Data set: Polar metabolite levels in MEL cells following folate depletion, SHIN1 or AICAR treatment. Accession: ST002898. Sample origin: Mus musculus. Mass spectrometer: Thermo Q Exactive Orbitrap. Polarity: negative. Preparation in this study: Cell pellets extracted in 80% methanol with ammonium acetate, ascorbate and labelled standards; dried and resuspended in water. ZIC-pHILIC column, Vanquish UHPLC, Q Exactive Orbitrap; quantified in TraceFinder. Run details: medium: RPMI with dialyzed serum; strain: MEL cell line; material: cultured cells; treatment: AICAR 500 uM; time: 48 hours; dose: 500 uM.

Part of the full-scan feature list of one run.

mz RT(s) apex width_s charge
232.924 14 1.9e5 6 -
210.078 14 1.4e5 6 -
200.094 14 1.1e5 6 -
90.010 20 2.4e5 9 -
171.067 22 7.1e5 7 1
232.924 22 2.8e5 4 -
146.072 22 2.2e5 7 -
216.089 22 2.0e5 19 -
210.078 22 1.8e5 7 -
154.947 22 1.8e5 7 -
183.067 22 1.5e5 12 -
156.057 22 1.1e5 7 -
196.063 22 1.1e5 7 -
243.099 22 1.0e5 7 -
237.089 22 1.0e5 7 -
142.041 22 9.1e4 7 -
242.104 22 8.6e4 19 -
145.052 24 8.0e5 7 1
131.036 24 5.2e5 6 -
130.041 24 5.2e5 7 -
157.052 24 5.2e5 7 1
159.067 24 4.4e5 18 -
175.062 24 4.3e5 18 -
133.052 24 4.1e5 18 -
118.041 24 3.7e5 7 -
189.078 24 3.0e5 18 -
162.067 24 3.0e5 12 -
147.067 24 2.9e5 7 -
186.078 24 2.5e5 7 -
116.025 24 2.5e5 6 -
120.020 24 2.5e5 6 -
187.062 24 2.4e5 12 -
202.073 24 2.3e5 12 -
198.078 24 2.3e5 12 -
160.051 24 2.1e5 7 -
144.056 24 2.0e5 12 -
172.063 24 2.0e5 6 -
135.067 24 2.0e5 7 -
184.063 24 1.9e5 7 -
173.047 24 1.8e5 19 -
201.078 24 1.7e5 7 -
200.094 24 1.7e5 6 -
214.073 24 1.7e5 7 -
135.056 24 1.5e5 19 -
228.089 24 1.5e5 7 -
174.067 24 1.5e5 7 -
124.015 24 1.4e5 7 -
225.089 24 1.4e5 7 -
185.083 24 1.3e5 6 -
147.031 24 1.3e5 6 -
212.094 24 1.2e5 6 -
255.100 24 1.2e5 7 -
203.094 24 1.1e5 7 -
169.052 24 1.1e5 7 -
191.094 24 1.1e5 7 -
199.062 24 1.0e5 6 -
204.089 24 9.9e4 7 -
164.083 24 9.7e4 12 -
230.104 24 9.6e4 7 -
155.036 24 9.5e4 6 -
174.078 24 9.4e4 18 -
161.083 24 9.2e4 18 -
182.047 24 9.2e4 6 -
158.047 24 9.1e4 7 -
141.021 24 8.9e4 7 -
241.084 24 8.8e4 18 -
143.036 24 8.6e4 6 -
211.073 24 8.6e4 6 -
213.089 24 8.4e4 18 -
90.010 25 2.6e5 6 -
93.009 25 1.2e5 18 -
173.083 34 2.2e5 19 -
90.010 34 1.8e5 7 -
108.057 34 1.6e5 12 -
134.072 34 1.5e5 16 -
104.025 34 1.4e5 7 -
147.031 34 1.3e5 7 -
200.058 34 1.2e5 7 -
126.067 34 9.8e4 7 -
207.088 34 8.6e4 18 -
94.005 45 8.4e4 13 -
120.020 46 2.9e5 12 -
90.010 46 2.8e5 7 -
93.009 46 1.2e5 7 -
117.021 47 1.8e5 22 -
232.924 47 1.6e5 6 -
124.015 47 1.4e5 10 -
118.005 47 1.3e5 9 -
141.021 47 1.0e5 22 -
90.010 62 5.5e5 6 -
92.025 62 4.9e5 18 -
93.009 62 2.1e5 15 -
94.005 62 1.1e5 13 -
97.004 62 9.8e4 16 -
89.014 62 8.7e4 13 -
120.020 74 2.4e5 13 -
124.015 74 1.6e5 13 -
93.009 74 1.1e5 6 -
118.005 74 1.0e5 13 -
147.031 75 1.2e5 16 -
132.020 75 8.3e4 18 -
90.010 80 2.9e5 7 -
117.021 81 1.6e5 6 -
117.021 93 2.0e5 12 -
124.015 93 1.7e5 4 -
118.004 93 1.5e5 6 -
141.020 93 1.4e5 12 -
171.067 97 1.0e6 10 1
121.052 97 9.8e5 13 -
131.036 97 8.2e5 12 -
133.052 97 8.0e5 10 -
157.052 97 7.5e5 12 -
130.041 97 7.5e5 12 1
118.041 97 6.9e5 12 -
175.062 97 6.7e5 12 1
120.056 97 6.6e5 13 -
159.067 97 6.6e5 12 -
150.067 97 5.3e5 13 -
147.067 97 5.3e5 13 -
162.067 97 5.2e5 12 -
189.078 97 5.0e5 12 -
177.078 97 4.6e5 10 -
186.078 97 4.5e5 10 -
202.073 97 4.2e5 10 -
198.078 97 4.1e5 10 -
187.062 97 3.9e5 12 -
173.083 97 3.6e5 10 -
149.047 97 3.5e5 13 -
216.089 97 3.5e5 10 -
144.056 97 3.4e5 10 -
160.051 97 3.3e5 13 -
172.063 97 3.3e5 12 -
135.067 97 3.1e5 12 -
161.047 97 3.1e5 15 -
201.078 97 3.1e5 10 -
200.094 97 2.8e5 10 -
214.073 97 2.8e5 10 -
146.072 97 2.8e5 12 -
184.063 97 2.6e5 12 -
228.089 97 2.5e5 12 -
146.036 97 2.5e5 12 -
138.067 97 2.5e5 13 -
173.047 97 2.4e5 13 -
108.056 97 2.4e5 13 -
133.041 97 2.4e5 13 -
210.078 97 2.4e5 10 -
135.056 97 2.3e5 13 -
205.073 97 2.3e5 10 -
183.067 97 2.3e5 10 -
174.067 97 2.2e5 10 -
225.089 97 2.1e5 10 -
178.062 97 2.1e5 13 -
203.094 97 2.1e5 10 -
185.083 97 2.0e5 10 -
230.104 97 1.9e5 9 -
160.063 97 1.9e5 12 -
212.094 97 1.9e5 10 -
191.094 97 1.9e5 12 -
149.083 97 1.9e5 10 -
255.100 97 1.8e5 12 -
174.078 97 1.8e5 12 -
204.089 97 1.7e5 12 -
213.089 97 1.7e5 9 -
156.056 97 1.6e5 10 -
200.058 97 1.6e5 12 -
191.057 97 1.6e5 13 -
196.063 97 1.6e5 10 -
188.057 97 1.5e5 13 -
158.072 97 1.5e5 9 -
237.089 97 1.4e5 12 -
241.084 97 1.4e5 13 -
199.062 97 1.4e5 13 -
243.100 97 1.4e5 13 -
164.083 97 1.4e5 13 -
161.083 97 1.4e5 12 -
180.078 97 1.4e5 12 -
239.105 97 1.4e5 12 -
219.088 97 1.4e5 10 -
217.073 97 1.4e5 13 -
176.083 97 1.3e5 13 -
223.073 97 1.3e5 9 -
213.078 97 1.3e5 12 -
169.052 97 1.2e5 10 -
269.115 97 1.2e5 9 -
176.046 97 1.2e5 15 -
220.084 97 1.2e5 13 -
190.062 97 1.2e5 10 -
155.036 97 1.2e5 15 -
244.084 97 1.2e5 13 -
188.094 97 1.2e5 12 -
211.073 97 1.2e5 17 -
215.093 97 1.2e5 16 -
240.089 97 1.1e5 12 -
226.073 97 1.1e5 15 -
203.057 97 1.1e5 16 -
267.100 97 1.1e5 7 -
159.031 97 1.1e5 12 -
192.089 97 1.1e5 13 -
172.051 97 1.1e5 13 -
224.094 97 1.1e5 13 -
215.105 97 1.1e5 9 -
218.104 97 1.1e5 13 -
185.047 97 1.0e5 12 -
182.047 97 1.0e5 10 -
212.057 97 9.8e4 9 -
110.044 97 9.7e4 16 -
143.036 97 9.3e4 29 -
178.073 97 9.2e4 13 -
253.084 97 9.2e4 7 -
231.100 97 8.9e4 10 -
251.105 97 8.8e4 12 -
230.068 97 8.7e4 10 -
259.095 97 8.6e4 10 -
170.047 97 8.5e4 12 -
197.083 97 8.3e4 9 -
793.505 99 1.7e5 12 1
817.505 99 1.6e5 12 1
232.084 99 1.5e5 12 -
246.099 99 9.8e4 13 -
769.505 99 9.3e4 9 -
747.520 100 1.1e6 14 1
883.538 100 8.5e5 14 1
122.036 100 8.2e5 15 -
834.531 100 4.5e5 14 1
808.516 100 4.4e5 12 1
179.057 100 4.0e5 13 -
773.537 100 3.8e5 16 1
911.567 100 3.7e5 16 1
909.553 100 3.6e5 16 1
108.020 100 3.6e5 12 -
82.041 100 3.5e5 13 -
832.515 100 3.1e5 12 1
782.501 100 3.0e5 14 1
945.358 100 2.7e5 12 1
810.534 100 2.7e5 16 1
166.062 100 2.6e5 13 -
745.505 100 2.6e5 13 -
806.501 100 2.3e5 13 1
784.516 100 2.3e5 13 -
857.522 100 2.2e5 16 1
732.484 100 2.1e5 14 1
786.533 100 2.0e5 16 1
193.073 100 1.9e5 12 -
190.073 100 1.8e5 13 -
791.490 100 1.7e5 12 -
758.501 100 1.6e5 16 -
843.523 100 1.6e5 10 1
134.072 100 1.5e5 13 -
463.264 100 1.5e5 10 -
465.304 100 1.5e5 10 -
151.062 100 1.5e5 10 -
462.256 100 1.4e5 12 2
881.522 100 1.3e5 13 1
907.536 100 1.3e5 12 1
449.248 100 1.1e5 10 -
580.364 100 1.0e5 10 -
771.522 100 1.0e5 16 1
812.548 100 1.0e5 19 -
416.761 100 1.0e5 17 -
797.536 100 9.6e4 10 -
860.542 100 9.5e4 16 -
403.753 100 9.2e4 10 -
579.356 100 8.8e4 10 2
567.355 100 8.3e4 7 -
168.078 102 8.9e4 12 -
764.527 105 7.0e5 19 1
887.566 105 6.5e5 20 1
365.342 105 5.9e5 14 1
738.512 105 5.3e5 19 1
536.504 105 4.4e5 10 1
367.358 105 4.3e5 14 1
762.512 105 4.0e5 14 1
722.515 105 3.6e5 19 1
760.518 105 3.4e5 19 1
353.200 105 3.2e5 10 1
339.200 105 2.6e5 12 -
736.495 105 2.5e5 16 1
746.513 105 2.4e5 16 -
313.078 105 2.3e5 13 -
749.533 105 2.3e5 16 -
339.327 105 2.2e5 12 -
859.537 105 1.9e5 16 -
840.543 105 1.8e5 10 -
894.588 105 1.2e5 17 1
441.252 105 1.0e5 12 -
913.579 105 1.0e5 16 -
393.374 105 9.9e4 12 -
325.184 106 6.4e5 10 1
309.174 106 4.5e5 10 1
868.574 106 2.8e5 19 1
861.553 106 2.4e5 20 1
866.559 106 1.9e5 13 1
892.574 106 1.8e5 19 1
336.327 106 1.5e5 14 -
870.589 106 1.3e5 19 1
337.205 106 1.3e5 12 -
311.099 106 1.1e5 10 -
776.557 106 8.5e4 17 -
311.168 108 5.3e5 10 1
435.957 108 2.4e5 9 -
297.153 108 2.2e5 9 -
397.226 108 1.6e5 10 -
269.248 108 1.3e5 13 -
778.528 108 1.1e5 16 -
818.558 109 1.1e6 16 1
846.591 109 7.9e5 25 1
281.248 109 7.7e5 20 1
369.980 109 4.3e5 7 -
844.575 109 3.8e5 16 1
790.527 109 3.5e5 12 1
646.616 109 3.4e5 16 1
766.531 109 3.2e5 17 1
842.559 109 2.6e5 16 1
644.600 109 2.4e5 16 1
390.240 109 2.1e5 12 -
241.217 109 2.1e5 13 -
806.558 109 1.9e5 17 -
720.499 109 1.8e5 20 1
816.542 109 1.7e5 13 1
121.029 109 1.6e5 64 -
750.547 109 1.6e5 17 1
804.579 109 1.4e5 16 -
218.986 109 1.4e5 9 -
315.290 109 1.3e5 13 -
724.530 109 1.3e5 19 1
618.585 109 1.3e5 14 1
277.184 109 1.3e5 10 -
742.541 109 1.3e5 16 1
700.531 109 1.1e5 50 -
832.573 109 1.1e5 17 1
388.155 109 1.0e5 10 -
279.233 109 1.0e5 20 -
688.495 109 8.3e4 19 -
303.144 110 9.4e5 10 1
280.952 110 5.3e5 7 -
227.201 110 4.5e5 13 -
253.217 110 2.5e5 23 1
436.245 110 1.7e5 12 -
482.175 110 1.6e5 12 -
778.565 110 1.6e5 16 1
196.984 110 1.4e5 13 -
291.124 110 1.2e5 12 -
714.511 110 1.1e5 20 -
243.123 110 8.8e4 13 -
447.134 110 8.3e4 7 -
90.010 112 3.1e5 9 -
293.176 115 7.5e5 25 1
309.025 115 5.1e5 7 -
239.059 115 4.9e5 17 -
205.159 115 2.9e5 17 -
277.144 115 2.9e5 12 -
168.989 115 2.4e5 7 -
297.146 115 2.0e5 9 -
219.175 115 1.8e5 17 -
223.028 115 1.5e5 17 -
243.160 115 1.4e5 7 -
716.526 115 1.4e5 24 -
599.320 115 1.3e5 17 -
221.154 115 1.1e5 24 -
257.175 115 9.9e4 10 -
698.516 115 9.7e4 20 -
374.073 115 9.2e4 6 -
269.212 115 9.1e4 16 -
807.562 115 8.5e4 16 -
795.559 115 8.4e4 22 -
199.170 116 4.9e5 10 -
185.154 116 2.9e5 12 -
584.357 116 2.1e5 16 1
269.139 116 2.0e5 7 -
582.341 116 1.8e5 16 -
407.083 116 1.2e5 10 -
193.090 116 1.1e5 6 -
183.139 116 9.2e4 12 -
271.227 116 9.1e4 12 -
597.304 116 8.8e4 14 -
763.564 116 8.6e4 40 -
298.057 116 8.6e4 13 -
257.030 118 7.0e5 9 1
268.046 118 1.0e5 29 -
159.067 121 1.1e6 22 -
179.057 121 6.1e5 22 -
173.083 121 5.4e5 23 -
200.094 121 4.9e5 22 -
214.073 121 4.7e5 22 -
119.025 121 4.3e5 22 -
120.020 121 3.7e5 14 -
160.063 121 3.6e5 22 -
212.094 121 3.1e5 22 -
232.924 121 2.7e5 23 -
117.021 121 2.5e5 7 -
242.104 121 2.4e5 22 -
149.083 121 2.3e5 24 -
217.073 121 2.2e5 22 -
242.030 121 2.0e5 10 -
240.089 121 2.0e5 23 -
211.073 121 2.0e5 23 -
223.073 121 1.9e5 23 -
199.062 121 1.9e5 22 -
199.073 121 1.8e5 23 -
224.094 121 1.8e5 23 -
